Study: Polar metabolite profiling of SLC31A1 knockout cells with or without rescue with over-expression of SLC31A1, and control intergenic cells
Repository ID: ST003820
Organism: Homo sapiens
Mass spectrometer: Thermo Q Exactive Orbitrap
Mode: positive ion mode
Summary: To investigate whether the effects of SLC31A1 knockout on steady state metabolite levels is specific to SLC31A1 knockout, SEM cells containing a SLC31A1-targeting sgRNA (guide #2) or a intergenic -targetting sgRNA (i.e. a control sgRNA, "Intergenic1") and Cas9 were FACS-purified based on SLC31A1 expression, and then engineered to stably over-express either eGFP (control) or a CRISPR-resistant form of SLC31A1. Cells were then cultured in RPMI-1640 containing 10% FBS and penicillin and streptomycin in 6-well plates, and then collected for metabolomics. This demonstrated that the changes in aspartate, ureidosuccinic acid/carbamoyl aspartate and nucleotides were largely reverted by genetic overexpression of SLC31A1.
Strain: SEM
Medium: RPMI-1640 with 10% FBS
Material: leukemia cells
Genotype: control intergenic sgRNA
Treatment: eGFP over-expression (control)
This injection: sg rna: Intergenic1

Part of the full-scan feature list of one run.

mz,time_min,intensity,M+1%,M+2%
185.056,8.46,2.7e7,7,-
187.071,8.46,1.0e7,7,-
247.058,8.46,8.3e6,7,-
166.061,8.54,5.5e6,-,-
323.012,8.54,3.7e6,-,-
143.045,8.57,5.9e7,6,-
196.073,8.57,4.4e6,-,-
111.092,8.59,3.9e7,6,3
73.076,8.59,2.9e7,-,-
112.087,8.59,2.8e7,5,-
98.071,8.59,1.6e7,-,-
116.071,8.59,1.5e7,5,-
137.082,8.59,1.3e7,7,-
97.076,8.59,1.3e7,-,-
101.071,8.59,1.2e7,-,-
140.082,8.59,1.2e7,5,-
151.098,8.59,9.5e6,-,-
132.102,8.59,8.6e6,-,-
87.092,8.59,8.5e6,-,-
154.097,8.59,8.2e6,-,-
85.076,8.59,7.7e6,-,-
102.066,8.59,7.5e6,-,-
155.093,8.59,6.3e6,-,-
103.087,8.59,6.2e6,-,-
136.087,8.59,6.1e6,-,-
113.071,8.59,5.4e6,-,-
126.066,8.59,5.3e6,-,-
117.066,8.59,5.3e6,-,-
179.093,8.59,5.2e6,-,-
170.092,8.59,5.2e6,-,-
189.087,8.59,5.1e6,-,-
167.093,8.59,4.7e6,-,-
163.098,8.59,4.7e6,-,-
169.108,8.59,4.6e6,-,-
128.082,8.59,4.6e6,-,-
171.113,8.59,4.5e6,7,-
139.098,8.59,4.5e6,-,-
193.108,8.59,4.4e6,-,-
194.104,8.59,4.2e6,-,-
127.086,8.59,4.2e6,-,-
